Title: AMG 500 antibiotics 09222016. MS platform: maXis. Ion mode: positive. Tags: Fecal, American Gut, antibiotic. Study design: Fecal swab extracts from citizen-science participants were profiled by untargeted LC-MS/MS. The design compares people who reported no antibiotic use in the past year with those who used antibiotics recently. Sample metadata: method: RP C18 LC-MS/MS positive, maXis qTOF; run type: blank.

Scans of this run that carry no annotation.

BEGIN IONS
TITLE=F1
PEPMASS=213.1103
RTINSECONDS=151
91.0549 11
105.0305 9
131.9286 18
132.9621 12
147.9389 11
152.9333 13
156.9973 9
160.9831 9
167.9183 15
167.9512 14
172.9641 9
177.1152 10
188.9254 10
190.9167 8
195.0934 9
196.1276 8
197.0933 9
213.1097 100
END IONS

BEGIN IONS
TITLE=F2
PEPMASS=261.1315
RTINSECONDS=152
112.9977 12
128.0057 8
135.1115 8
137.0975 7
149.0125 6
168.9221 6
179.0980 9
196.9509 13
197.0166 7
205.0340 9
205.0649 12
224.9480 10
225.0112 9
245.9428 8
246.8769 8
254.9618 8
259.1996 10
261.1309 100
END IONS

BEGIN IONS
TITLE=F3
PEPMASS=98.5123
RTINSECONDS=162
77.9986 9
86.0065 15
87.0044 99
87.0797 8
88.0062 11
88.0238 10
88.1016 14
90.9464 16
96.0090 100
END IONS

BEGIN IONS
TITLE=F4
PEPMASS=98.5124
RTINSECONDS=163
87.0057 100
90.9462 9
96.0098 64
END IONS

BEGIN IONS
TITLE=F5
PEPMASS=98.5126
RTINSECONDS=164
80.9763 11
87.0054 100
87.0890 20
88.0209 4
96.0098 95
END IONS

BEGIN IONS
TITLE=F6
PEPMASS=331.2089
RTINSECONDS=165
83.0855 2
166.0694 3
169.0152 2
197.1161 3
202.1089 3
202.8459 2
213.1517 3
217.0489 3
273.8461 3
275.1232 2
289.0864 2
329.0681 2
329.1927 13
331.2093 100
END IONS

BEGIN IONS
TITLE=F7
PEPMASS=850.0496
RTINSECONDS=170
155.9840 4
212.9086 5
217.9102 4
245.9408 4
246.9190 17
254.9699 4
257.9445 5
317.9478 4
320.9276 6
431.9527 4
563.9631 4
675.9770 17
676.9865 7
693.9847 4
807.9996 100
809.0175 13
810.0013 5
850.0523 9
END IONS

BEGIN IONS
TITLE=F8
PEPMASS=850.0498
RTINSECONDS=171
155.9817 3
185.9485 3
227.9257 5
236.9568 4
245.9382 9
248.9099 3
319.9357 5
359.9489 3
563.9642 6
675.9790 19
693.9852 3
808.0020 100
809.0112 20
END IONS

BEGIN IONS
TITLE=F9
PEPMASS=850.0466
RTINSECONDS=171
246.9213 3
299.9301 3
411.9475 3
563.9567 4
675.9828 11
807.9998 100
809.0045 13
850.0548 17
END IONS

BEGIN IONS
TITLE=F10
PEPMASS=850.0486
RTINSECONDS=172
185.9485 4
212.9184 5
230.9324 3
245.9375 7
247.9359 5
248.9268 5
297.1431 4
299.9329 3
317.9321 5
523.9581 3
675.9833 7
808.0001 100
809.0092 14
850.0454 17
END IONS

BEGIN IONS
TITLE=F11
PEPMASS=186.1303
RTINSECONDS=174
79.0222 16
93.0367 18
108.9584 8
113.0624 10
113.9615 10
116.9542 7
118.9436 12
145.1039 22
146.1041 10
163.1156 100
163.9371 15
163.9654 10
164.1101 14
165.1197 13
167.1042 8
175.0880 11
181.1225 18
181.9559 17
END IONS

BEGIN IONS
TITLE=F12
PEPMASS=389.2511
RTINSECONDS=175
80.9485 1
97.1039 2
123.0369 1
149.0204 3
157.0989 1
163.0674 1
205.0759 1
210.9153 1
283.0516 1
283.2629 2
285.1040 2
312.2993 1
350.8387 2
367.0371 2
387.1641 2
387.2382 14
387.3091 1
389.2502 100
END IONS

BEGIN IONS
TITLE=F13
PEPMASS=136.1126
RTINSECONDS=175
91.0547 9
126.0422 7
136.1145 100
END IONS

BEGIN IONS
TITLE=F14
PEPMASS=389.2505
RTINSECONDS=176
80.9465 4
97.0605 2
121.0987 2
133.0833 2
140.0827 2
149.0304 2
160.9782 2
167.0260 3
174.9467 2
263.1360 2
290.0434 2
337.2070 2
343.7733 3
365.2496 2
367.1944 2
387.1985 3
387.2348 20
389.2504 100
END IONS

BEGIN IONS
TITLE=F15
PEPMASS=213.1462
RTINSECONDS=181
83.0225 16
84.9548 7
89.0595 8
90.9041 8
117.9965 12
127.1047 12
129.0546 5
131.9291 9
134.9954 7
150.9937 11
166.9497 7
167.0367 9
170.0939 9
171.1030 9
195.1219 44
213.1465 100
END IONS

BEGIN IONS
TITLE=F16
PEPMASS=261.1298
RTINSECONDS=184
111.0780 4
147.0747 7
171.0748 8
172.1277 11
184.0170 5
186.0431 5
238.0186 7
250.9982 6
252.7920 4
255.0278 5
259.1113 10
261.1288 100
END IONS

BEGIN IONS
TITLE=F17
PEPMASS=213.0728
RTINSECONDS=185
121.1039 12
149.9376 11
154.1328 8
165.9576 9
168.0524 11
174.0168 9
195.1238 19
197.1580 8
213.0710 100
END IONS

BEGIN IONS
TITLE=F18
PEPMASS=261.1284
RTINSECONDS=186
83.0841 4
107.9666 4
113.0570 3
120.9773 3
126.0775 4
143.1056 4
151.9910 3
161.0955 2
185.9892 2
192.9998 2
198.1879 6
202.1111 3
207.1720 2
215.0138 2
238.0387 3
243.0865 3
259.1135 4
261.1278 100
END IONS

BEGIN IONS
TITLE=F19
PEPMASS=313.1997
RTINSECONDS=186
109.0993 6
120.0793 11
125.0936 6
211.0338 6
229.1284 7
235.1602 6
239.1496 7
248.2124 7
252.9960 7
255.1875 9
268.0943 6
277.1777 8
284.1511 7
308.9579 8
311.1507 7
311.2162 17
311.2596 8
313.1979 100
END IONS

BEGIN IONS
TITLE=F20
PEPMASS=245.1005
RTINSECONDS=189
96.0869 11
121.1057 7
145.0977 8
151.0081 6
169.1140 8
174.1357 8
175.0885 7
202.0265 6
202.1570 8
226.1797 6
227.1926 4
228.9845 6
245.1016 100
END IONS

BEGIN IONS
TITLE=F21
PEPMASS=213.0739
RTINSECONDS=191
84.9600 9
117.9900 15
132.8901 9
143.0832 18
143.9928 11
159.1194 14
166.8674 14
177.1641 10
184.9319 16
195.1242 20
213.0733 100
END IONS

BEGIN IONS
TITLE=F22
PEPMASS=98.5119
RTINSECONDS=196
83.0853 18
87.0046 77
88.0048 13
90.9485 7
95.9548 14
96.0095 100
96.1152 8
97.0108 35
END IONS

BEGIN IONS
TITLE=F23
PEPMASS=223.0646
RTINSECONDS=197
74.9308 21
95.0890 20
110.0679 26
120.0787 29
132.0926 18
180.0914 33
187.1526 21
189.0932 26
195.1299 30
209.0137 20
223.0631 100
END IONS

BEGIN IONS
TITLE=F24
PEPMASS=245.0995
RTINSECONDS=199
81.0711 13
131.1221 15
138.8198 4
173.0980 6
182.9747 7
184.1652 10
221.0784 10
227.1159 7
227.1398 10
241.9507 7
245.0987 100
END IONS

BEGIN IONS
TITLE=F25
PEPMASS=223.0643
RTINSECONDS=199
82.9466 40
91.0534 30
120.0568 36
127.0424 60
131.1023 45
149.0201 78
151.1492 34
164.9296 33
177.0543 77
177.1237 43
177.9482 37
178.0042 41
178.1246 49
194.1893 35
199.9991 34
207.0309 66
209.0084 59
223.0637 100
END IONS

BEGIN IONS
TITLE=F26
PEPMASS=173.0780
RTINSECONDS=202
84.9595 5
87.0444 11
108.9125 8
149.9405 11
150.0115 8
173.0780 100
END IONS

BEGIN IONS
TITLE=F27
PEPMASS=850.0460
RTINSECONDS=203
227.9287 6
234.9637 3
245.9357 11
246.9151 4
299.9283 3
340.9176 3
451.9466 6
675.9836 7
693.9966 5
695.9961 4
807.9118 4
807.9999 100
809.0131 17
810.0196 5
850.0425 16
END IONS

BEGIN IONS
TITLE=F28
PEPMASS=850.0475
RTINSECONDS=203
175.9894 4
243.9409 3
245.9350 5
319.9309 4
675.9904 7
807.9990 100
808.0760 4
809.0029 18
850.0460 18
END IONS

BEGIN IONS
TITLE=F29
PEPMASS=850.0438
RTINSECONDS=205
185.9526 4
227.9245 4
243.9381 4
245.9368 8
246.9200 3
248.9189 4
268.9248 4
319.9438 4
655.9572 3
675.9781 13
808.0005 100
809.0101 8
809.9913 3
850.0314 12
END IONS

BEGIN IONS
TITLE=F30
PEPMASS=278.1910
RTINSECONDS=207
91.0565 16
105.0699 26
115.0554 11
117.0738 16
149.0245 19
170.0889 12
171.1425 13
178.0760 10
191.0885 21
202.0763 12
203.0850 11
227.0794 10
233.1030 15
233.1307 56
234.1443 13
256.9460 15
261.2260 10
278.1873 100
END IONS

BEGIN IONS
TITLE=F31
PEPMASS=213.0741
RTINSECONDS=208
83.0863 44
94.0608 28
106.0374 35
118.9078 29
147.9909 31
167.0279 41
172.9579 45
177.1653 49
190.0044 35
195.1252 93
203.1385 52
203.9407 24
213.0740 100
END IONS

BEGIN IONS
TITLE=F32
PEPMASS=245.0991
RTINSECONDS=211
125.0959 15
129.0214 14
132.1033 16
224.0869 16
226.1822 19
227.1802 8
239.2722 13
245.1001 100
END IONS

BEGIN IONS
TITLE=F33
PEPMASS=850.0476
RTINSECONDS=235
185.9509 4
212.9126 4
245.9335 11
246.9206 7
247.9389 3
317.9361 3
319.9327 5
320.9324 3
451.9586 4
635.9667 5
675.9857 11
676.9731 4
808.0000 100
809.0078 15
850.0444 14
END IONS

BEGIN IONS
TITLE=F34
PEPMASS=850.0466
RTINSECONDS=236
243.9368 5
245.9387 10
246.9246 8
248.9117 6
299.9296 5
317.9345 6
431.9609 4
523.9519 4
543.9605 4
544.9743 4
563.9589 12
675.9899 13
693.9885 6
695.9819 4
807.8769 5
808.0005 100
809.0030 19
850.0381 7
END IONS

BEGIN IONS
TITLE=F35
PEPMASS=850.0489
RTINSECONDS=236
212.9189 5
227.9251 5
245.9363 10
247.9261 3
248.9174 3
297.9229 3
431.9484 3
543.9464 3
563.9716 4
655.9747 5
675.9832 6
676.9848 4
693.9755 3
808.0008 100
809.0139 16
850.0441 13
END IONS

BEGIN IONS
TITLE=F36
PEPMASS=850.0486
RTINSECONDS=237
212.9141 8
245.9388 7
246.9198 5
248.9136 3
254.9684 4
344.9487 5
359.9420 5
431.9430 6
451.9560 6
543.9510 5
563.9567 6
574.8779 3
675.9826 4
676.9813 6
695.9983 4
807.9979 100
809.0056 21
850.0479 10
END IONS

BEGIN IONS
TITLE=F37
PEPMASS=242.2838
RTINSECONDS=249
119.0459 15
163.0116 11
181.1188 10
198.1477 12
206.1584 10
223.0973 12
242.2814 100
END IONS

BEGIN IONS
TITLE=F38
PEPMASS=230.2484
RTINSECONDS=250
106.0288 5
148.0849 10
157.0694 10
171.0654 8
195.0423 10
212.2344 8
230.2502 100
END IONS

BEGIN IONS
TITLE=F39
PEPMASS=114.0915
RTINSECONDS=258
90.0026 18
90.9479 12
92.1129 21
94.9983 13
99.0066 100
101.0022 13
107.0128 14
108.0131 37
114.0933 59
END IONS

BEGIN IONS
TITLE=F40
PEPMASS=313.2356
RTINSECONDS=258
140.0663 5
143.0973 13
163.1105 11
211.1617 9
220.8781 7
223.1981 6
249.8669 8
268.0955 8
295.2325 19
311.1391 11
311.2168 27
313.2342 100
END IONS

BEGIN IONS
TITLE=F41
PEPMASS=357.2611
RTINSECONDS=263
97.9672 5
177.1676 5
178.1304 4
211.1157 6
241.2008 5
275.8302 4
278.8914 2
296.8719 5
300.1395 4
326.1390 4
333.8628 4
354.2029 3
355.2472 20
355.3113 10
357.2613 100
END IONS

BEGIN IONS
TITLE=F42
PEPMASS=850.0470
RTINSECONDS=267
175.9867 3
212.9156 6
245.9378 13
246.9194 5
299.9297 4
431.9479 4
543.9553 4
563.9700 4
655.9725 4
675.9833 7
807.9173 4
808.0029 100
808.9972 24
810.0122 3
850.0459 9
END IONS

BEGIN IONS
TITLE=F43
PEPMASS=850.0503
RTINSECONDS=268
149.9473 4
245.9378 5
247.9333 5
254.9624 3
263.9547 3
299.9245 4
431.9434 4
563.9680 4
635.9180 3
675.9772 10
677.9807 3
808.0023 100
809.0025 6
810.0181 6
850.0391 13
END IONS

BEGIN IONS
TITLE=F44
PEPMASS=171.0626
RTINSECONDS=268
148.0165 8
156.9739 7
160.9960 5
171.0625 100
END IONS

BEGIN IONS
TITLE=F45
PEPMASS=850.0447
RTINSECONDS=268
175.9854 4
212.9154 4
227.9251 9
245.9348 7
248.9200 6
266.9365 4
299.9231 4
319.9300 4
320.9166 3
337.9444 4
451.9499 5
563.9710 4
655.9799 3
675.9800 9
693.9866 5
808.0012 100
809.0027 16
850.0526 17
END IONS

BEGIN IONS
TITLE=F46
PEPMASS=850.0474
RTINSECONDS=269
185.9497 4
212.9125 5
245.9387 8
246.9205 5
328.9670 5
339.9451 3
348.9775 3
543.9592 5
563.9761 6
675.9841 14
676.9804 8
693.9909 5
808.0012 100
809.0044 22
END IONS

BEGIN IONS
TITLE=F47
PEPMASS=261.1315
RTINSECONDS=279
200.8769 6
210.0488 6
216.1349 8
236.8664 8
239.0787 7
254.9160 8
259.1153 5
261.1283 100
END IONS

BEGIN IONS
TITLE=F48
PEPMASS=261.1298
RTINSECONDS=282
97.0661 89
133.9599 48
203.0621 56
210.8808 43
210.9171 33
231.9872 57
259.1150 100
END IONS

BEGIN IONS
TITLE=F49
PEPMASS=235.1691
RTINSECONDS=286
120.0835 13
120.1510 3
163.0794 8
175.9023 6
179.1064 5
201.9268 10
219.0909 5
235.1709 100
END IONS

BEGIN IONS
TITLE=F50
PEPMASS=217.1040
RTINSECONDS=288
90.9787 4
97.0994 5
156.8904 5
174.9000 2
217.1051 100
END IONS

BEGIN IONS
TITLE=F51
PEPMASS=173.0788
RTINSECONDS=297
126.9689 7
130.0645 5
130.9335 9
131.9460 6
149.9584 4
155.1090 11
157.0070 6
173.0786 100
END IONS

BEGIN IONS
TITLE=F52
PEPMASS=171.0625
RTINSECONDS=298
146.9768 5
148.0220 5
148.9746 4
153.1279 7
171.0635 100
END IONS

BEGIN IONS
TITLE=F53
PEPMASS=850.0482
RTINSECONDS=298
210.9223 5
212.9152 5
245.9365 12
248.9128 3
250.9076 3
299.9225 4
328.9700 4
543.9575 4
655.9797 4
675.9786 13
807.9980 100
809.0077 18
809.9785 3
850.0437 10
END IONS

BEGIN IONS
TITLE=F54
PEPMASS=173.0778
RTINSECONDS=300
110.9763 8
133.9325 9
149.9579 14
154.9658 7
173.0776 100
END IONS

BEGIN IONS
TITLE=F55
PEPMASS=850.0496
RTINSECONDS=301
241.9463 3
243.9424 5
245.9355 9
543.9666 4
563.9713 4
675.9821 6
807.9998 100
809.0071 18
850.0494 19
END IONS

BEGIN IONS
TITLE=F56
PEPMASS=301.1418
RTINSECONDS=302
101.0211 47
126.1359 57
137.0934 64
138.9709 34
184.8935 36
233.8998 34
242.2881 98
243.8806 51
246.8199 21
254.0761 60
269.0305 100
284.2879 91
285.0339 70
299.1169 77
299.1892 47
END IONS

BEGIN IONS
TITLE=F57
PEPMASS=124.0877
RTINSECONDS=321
84.0532 10
124.0869 100
END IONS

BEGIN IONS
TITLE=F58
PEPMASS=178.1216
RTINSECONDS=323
119.0513 10
121.9757 4
141.9577 6
169.9416 11
178.1250 100
END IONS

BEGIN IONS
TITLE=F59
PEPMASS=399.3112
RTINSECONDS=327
117.0680 5
123.1160 4
148.1063 5
153.0026 5
210.9182 4
215.1089 3
257.0771 5
279.1898 4
280.2871 5
295.9420 4
316.8094 3
353.8174 3
379.2869 4
379.3204 4
397.2484 3
399.3080 100
END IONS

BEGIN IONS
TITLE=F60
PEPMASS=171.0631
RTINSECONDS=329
105.9554 5
106.9622 8
126.1319 8
130.0621 5
153.1254 8
171.0626 100
END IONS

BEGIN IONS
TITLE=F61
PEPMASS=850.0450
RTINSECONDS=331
245.9365 5
248.9177 4
563.9750 5
675.9833 12
808.0016 100
809.0070 14
850.0530 7
END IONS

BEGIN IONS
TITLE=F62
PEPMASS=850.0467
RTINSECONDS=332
245.9353 9
317.9338 5
563.9559 3
675.9878 10
693.9817 4
808.0018 100
809.0049 10
810.0145 5
850.0587 12
END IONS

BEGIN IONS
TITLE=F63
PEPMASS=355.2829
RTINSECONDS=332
80.9477 4
81.0309 5
110.1077 4
113.0745 4
117.0731 8
120.0924 6
131.0888 5
151.1479 5
163.1447 5
175.0315 4
177.1284 4
235.2038 5
313.2858 10
322.2572 6
326.2402 5
338.3491 5
353.1635 5
355.2835 100
END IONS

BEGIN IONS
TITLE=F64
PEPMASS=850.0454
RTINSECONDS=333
175.9851 5
183.9524 4
227.9282 4
234.9641 3
243.9453 3
245.9403 9
246.9246 5
319.9301 6
563.9759 4
675.9885 16
807.9952 100
809.0077 23
850.0427 13
END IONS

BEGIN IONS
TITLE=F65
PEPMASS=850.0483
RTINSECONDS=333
227.9288 4
245.9362 8
246.9205 9
247.9352 3
248.9198 3
319.9357 6
675.9807 5
695.9913 3
807.9985 100
809.0049 18
850.0521 17
END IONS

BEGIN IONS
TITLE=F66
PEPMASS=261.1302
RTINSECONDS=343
83.0840 6
148.0582 4
190.9524 4
203.1425 3
203.8826 4
219.0522 3
219.1749 3
231.9007 2
239.8691 3
245.0591 2
261.1304 100
END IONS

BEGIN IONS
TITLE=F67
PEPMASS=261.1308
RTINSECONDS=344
200.1976 2
208.8822 4
227.0071 5
236.0786 2
236.9319 7
259.1164 9
261.1298 100
END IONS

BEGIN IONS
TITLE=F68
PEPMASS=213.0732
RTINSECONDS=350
95.0954 49
114.1294 42
168.0955 58
196.9693 51
213.0752 100
END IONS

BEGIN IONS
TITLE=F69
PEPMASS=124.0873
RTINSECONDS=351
76.9615 5
124.0869 100
END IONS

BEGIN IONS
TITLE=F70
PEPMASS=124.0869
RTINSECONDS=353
114.0225 5
124.0871 100
END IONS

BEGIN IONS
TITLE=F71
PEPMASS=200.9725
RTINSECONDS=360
102.9511 16
132.9562 19
133.9573 16
137.9714 16
155.9743 79
157.9850 10
159.9442 43
172.9766 19
177.9556 12
184.1646 21
200.9753 100
END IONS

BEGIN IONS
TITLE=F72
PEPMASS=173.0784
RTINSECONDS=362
83.9300 10
87.0836 5
113.9394 7
123.9638 8
132.0987 10
173.0784 100
END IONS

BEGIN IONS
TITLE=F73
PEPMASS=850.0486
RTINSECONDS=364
175.9885 5
208.9633 4
212.9177 3
236.9583 4
243.9421 4
245.9356 7
246.9210 5
247.9344 5
299.2571 4
319.9336 7
431.9521 4
543.9666 7
563.9678 7
655.9713 5
675.9788 18
807.9977 100
808.9963 13
850.0467 11
END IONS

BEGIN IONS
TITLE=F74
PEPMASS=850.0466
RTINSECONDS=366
185.9458 4
226.9957 3
245.9358 13
247.9335 4
299.9268 4
543.9594 3
655.9892 4
675.9802 13
693.9959 4
807.9995 100
809.0049 19
809.9874 3
850.0511 12
END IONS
